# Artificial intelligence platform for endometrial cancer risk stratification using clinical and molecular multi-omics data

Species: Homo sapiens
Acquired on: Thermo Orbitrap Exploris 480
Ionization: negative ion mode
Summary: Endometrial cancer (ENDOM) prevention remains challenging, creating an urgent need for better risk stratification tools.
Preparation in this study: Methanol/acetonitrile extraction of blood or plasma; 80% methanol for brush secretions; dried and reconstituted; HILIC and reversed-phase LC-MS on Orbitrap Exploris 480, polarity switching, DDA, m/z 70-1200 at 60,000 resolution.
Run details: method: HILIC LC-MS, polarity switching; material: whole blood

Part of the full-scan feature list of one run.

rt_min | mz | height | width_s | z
1.50 | 496.409 | 2.8e6 | 17 | -
1.50 | 436.351 | 2.7e6 | 11 | -
1.50 | 277.719 | 2.6e6 | 7 | -
1.50 | 778.575 | 2.0e6 | 13 | -
1.50 | 503.337 | 1.7e6 | 12 | -
1.50 | 192.103 | 1.5e6 | 5 | -
1.50 | 151.040 | 1.5e6 | 9 | -
1.50 | 208.147 | 1.3e6 | 5 | -
1.50 | 475.343 | 1.2e6 | 16 | -
1.50 | 473.329 | 1.1e6 | 8 | -
1.51 | 119.976 | 6.2e6 | 54 | -
1.51 | 231.168 | 4.9e6 | 10 | 2
1.51 | 748.528 | 4.3e6 | 10 | 1
1.51 | 746.514 | 3.9e6 | 9 | -
1.51 | 893.610 | 3.5e6 | 10 | -
1.51 | 543.405 | 3.5e6 | 13 | -
1.51 | 852.611 | 3.3e6 | 12 | 1
1.51 | 469.389 | 2.6e6 | 7 | -
1.51 | 335.223 | 2.6e6 | 13 | -
1.51 | 230.160 | 2.5e6 | 8 | -
1.51 | 201.113 | 2.2e6 | 17 | -
1.51 | 524.440 | 2.1e6 | 12 | -
1.51 | 450.331 | 1.3e6 | 5 | -
1.51 | 454.362 | 1.2e6 | 10 | -
1.51 | 130.944 | 1.2e6 | 43 | -
1.51 | 469.352 | 1.1e6 | 5 | -
1.52 | 461.327 | 7.9e6 | 22 | 1
1.52 | 515.374 | 6.6e6 | 14 | 1
1.52 | 609.473 | 3.5e6 | 15 | -
1.52 | 266.189 | 2.9e6 | 10 | -
1.52 | 180.034 | 2.8e6 | 7 | -
1.52 | 283.255 | 2.6e6 | 13 | -
1.52 | 527.410 | 2.5e6 | 13 | -
1.52 | 247.199 | 2.5e6 | 9 | -
1.52 | 496.274 | 1.8e6 | 15 | -
1.52 | 232.677 | 1.8e6 | 9 | -
1.52 | 307.264 | 1.8e6 | 11 | -
1.52 | 407.280 | 1.8e6 | 28 | -
1.52 | 264.711 | 1.7e6 | 9 | -
1.52 | 460.351 | 1.6e6 | 13 | -
1.52 | 119.017 | 1.5e6 | 15 | -
1.52 | 482.356 | 1.3e6 | 9 | -
1.53 | 407.244 | 7.5e6 | 11 | 1
1.53 | 258.693 | 4.0e6 | 8 | -
1.53 | 115.921 | 3.0e6 | 44 | -
1.53 | 269.248 | 2.8e6 | 9 | -
1.53 | 587.431 | 2.5e6 | 15 | 1
1.53 | 219.168 | 2.4e6 | 10 | -
1.53 | 225.186 | 2.4e6 | 11 | -
1.53 | 210.162 | 2.4e6 | 11 | -
1.53 | 209.118 | 2.1e6 | 11 | -
1.53 | 257.239 | 2.1e6 | 13 | -
1.53 | 182.131 | 1.6e6 | 11 | -
1.53 | 285.716 | 1.6e6 | 10 | -
1.53 | 287.612 | 1.4e6 | 5 | -
1.53 | 333.207 | 1.4e6 | 10 | -
1.53 | 271.211 | 1.3e6 | 10 | -
1.53 | 468.318 | 1.2e6 | 8 | -
1.53 | 199.134 | 1.2e6 | 7 | -
1.54 | 132.049 | 4.0e6 | 16 | -
1.54 | 79.957 | 2.5e6 | 35 | -
1.54 | 236.105 | 2.3e6 | 18 | -
1.54 | 559.399 | 2.1e6 | 13 | -
1.54 | 116.050 | 2.0e6 | 9 | -
1.54 | 267.698 | 2.0e6 | 9 | -
1.54 | 183.139 | 1.6e6 | 11 | -
1.54 | 621.509 | 1.5e6 | 15 | -
1.54 | 225.113 | 8.9e5 | 5 | -
1.55 | 94.981 | 8.2e6 | 21 | -
1.55 | 794.569 | 5.4e6 | 9 | 1
1.55 | 309.171 | 4.6e6 | 17 | -
1.55 | 509.385 | 4.4e6 | 19 | -
1.55 | 561.414 | 3.8e6 | 14 | 1
1.55 | 483.369 | 3.5e6 | 14 | -
1.55 | 132.082 | 3.4e6 | 18 | -
1.55 | 265.148 | 3.4e6 | 32 | -
1.55 | 239.129 | 3.4e6 | 12 | -
1.55 | 327.233 | 3.4e6 | 12 | -
1.55 | 157.087 | 3.1e6 | 13 | -
1.55 | 568.466 | 2.8e6 | 15 | -
1.55 | 409.296 | 2.8e6 | 13 | -
1.55 | 176.072 | 2.7e6 | 15 | -
1.55 | 293.176 | 2.6e6 | 20 | -
1.55 | 403.358 | 2.4e6 | 20 | -
1.55 | 850.596 | 2.2e6 | 12 | -
1.55 | 747.516 | 2.2e6 | 9 | -
1.55 | 327.218 | 2.2e6 | 12 | -
1.55 | 249.113 | 1.7e6 | 6 | -
1.55 | 539.373 | 1.7e6 | 13 | -
1.55 | 297.153 | 1.5e6 | 18 | -
1.55 | 351.254 | 1.4e6 | 18 | -
1.55 | 483.311 | 1.4e6 | 13 | -
1.55 | 258.044 | 1.4e6 | 7 | -
1.55 | 470.335 | 1.2e6 | 5 | -
1.55 | 347.296 | 9.9e5 | 10 | -
1.56 | 792.552 | 5.3e6 | 12 | 1
1.56 | 85.029 | 4.3e6 | 15 | -
1.56 | 481.280 | 2.3e6 | 16 | -
1.56 | 225.150 | 1.9e6 | 9 | -
1.56 | 195.066 | 1.7e6 | 15 | -
1.56 | 313.119 | 1.2e6 | 7 | -
1.58 | 142.087 | 4.0e6 | 19 | -
1.58 | 479.338 | 3.3e6 | 14 | -
1.58 | 531.369 | 2.8e6 | 13 | -
1.58 | 363.254 | 2.6e6 | 17 | -
1.58 | 722.513 | 1.9e6 | 7 | 1
1.58 | 544.408 | 1.6e6 | 6 | -
1.58 | 613.445 | 1.4e6 | 8 | -
1.58 | 206.024 | 1.3e6 | 7 | -
1.58 | 331.130 | 1.1e6 | 10 | -
1.58 | 130.059 | 1.1e6 | 5 | -
1.58 | 328.184 | 9.0e5 | 9 | -
1.59 | 122.976 | 3.7e6 | 58 | -
1.59 | 993.633 | 1.7e6 | 7 | 1
1.59 | 124.007 | 1.3e6 | 10 | -
1.59 | 423.311 | 1.1e6 | 11 | -
1.59 | 114.934 | 1.1e6 | 23 | -
1.59 | 481.389 | 9.9e5 | 7 | -
1.60 | 425.327 | 1.6e6 | 23 | -
1.60 | 130.066 | 1.4e6 | 48 | -
1.60 | 96.065 | 1.0e6 | 7 | -
1.61 | 133.051 | 5.6e6 | 30 | -
1.61 | 988.590 | 1.3e6 | 5 | -
1.61 | 285.207 | 1.0e6 | 3 | -
1.61 | 310.174 | 9.6e5 | 4 | -
1.61 | 128.993 | 7.5e5 | 4 | -
1.62 | 469.353 | 1.2e6 | 4 | -
1.62 | 752.559 | 9.2e5 | 5 | -
1.63 | 862.559 | 1.0e6 | 11 | -
1.63 | 353.270 | 9.0e5 | 6 | -
1.63 | 397.223 | 6.8e5 | 13 | -
1.63 | 421.369 | 6.7e5 | 5 | -
1.63 | 321.280 | 5.8e5 | 5 | -
1.63 | 841.534 | 5.1e5 | 11 | -
1.64 | 300.039 | 5.2e5 | 7 | -
1.65 | 411.311 | 8.4e5 | 9 | -
1.65 | 908.566 | 5.8e5 | 5 | -
1.65 | 878.591 | 5.6e5 | 6 | -
1.65 | 788.523 | 4.4e5 | 5 | -
1.66 | 389.091 | 2.6e6 | 8 | 1
1.66 | 166.018 | 1.2e6 | 28 | -
1.66 | 880.607 | 7.1e5 | 9 | -
1.66 | 112.004 | 6.2e5 | 5 | -
1.67 | 920.600 | 8.7e5 | 10 | 1
1.67 | 126.905 | 6.8e5 | 8 | -
1.67 | 343.085 | 6.5e5 | 17 | -
1.67 | 600.285 | 5.7e5 | 21 | -
1.69 | 896.600 | 4.0e6 | 13 | 1
1.69 | 895.587 | 3.1e6 | 13 | -
1.69 | 99.176 | 8.0e5 | 9 | -
1.69 | 293.028 | 7.1e5 | 9 | -
1.70 | 248.080 | 6.7e5 | 23 | -
1.70 | 361.238 | 5.0e5 | 9 | -
1.70 | 410.299 | 4.9e5 | 13 | -
1.71 | 139.051 | 5.0e5 | 14 | -
1.72 | 894.582 | 7.1e6 | 14 | -
1.72 | 854.590 | 1.2e6 | 11 | -
1.72 | 469.364 | 9.7e5 | 7 | -
1.72 | 884.564 | 5.9e5 | 6 | -
1.72 | 72.009 | 4.8e5 | 37 | -
1.72 | 242.183 | 4.4e5 | 4 | -
1.73 | 129.056 | 5.2e6 | 3 | -
1.73 | 816.531 | 9.4e5 | 14 | -
1.74 | 369.174 | 6.5e5 | 7 | -
1.74 | 95.952 | 6.1e5 | 26 | -
1.74 | 541.387 | 4.9e5 | 20 | -
1.74 | 107.050 | 4.4e5 | 11 | -
1.75 | 867.551 | 1.5e6 | 17 | -
1.75 | 898.613 | 1.2e6 | 15 | 1
1.75 | 96.509 | 9.6e5 | 18 | -
1.75 | 890.552 | 7.2e5 | 8 | -
1.75 | 225.015 | 5.2e5 | 23 | -
1.76 | 96.960 | 6.0e5 | 21 | -
1.76 | 198.071 | 5.9e5 | 9 | -
1.76 | 93.398 | 5.8e5 | 19 | -
1.76 | 256.192 | 5.8e5 | 11 | -
1.76 | 96.620 | 5.7e5 | 13 | -
1.76 | 408.283 | 5.7e5 | 23 | -
1.79 | 89.013 | 3.6e6 | 6 | -
1.79 | 464.310 | 5.8e5 | 11 | -
1.79 | 817.534 | 5.3e5 | 13 | -
1.79 | 222.113 | 4.7e5 | 19 | -
1.80 | 197.068 | 6.0e6 | 13 | -
1.80 | 166.045 | 7.1e5 | 14 | -
1.80 | 92.025 | 4.7e5 | 32 | -
1.80 | 397.332 | 4.6e5 | 11 | -
1.81 | 165.005 | 1.1e6 | 11 | -
1.81 | 401.306 | 7.2e5 | 17 | -
1.82 | 129.056 | 5.4e6 | 6 | -
1.82 | 210.044 | 8.1e5 | 9 | -
1.82 | 154.026 | 6.7e5 | 17 | -
1.83 | 165.042 | 7.3e6 | 14 | -
1.83 | 468.318 | 5.3e5 | 22 | -
1.83 | 157.051 | 4.5e5 | 21 | -
1.84 | 161.009 | 2.1e6 | 52 | -
1.84 | 764.522 | 1.4e6 | 17 | 1
1.84 | 483.289 | 5.4e5 | 18 | -
1.84 | 828.574 | 5.3e5 | 23 | -
1.84 | 246.075 | 4.9e5 | 5 | -
1.85 | 125.929 | 2.8e6 | 48 | -
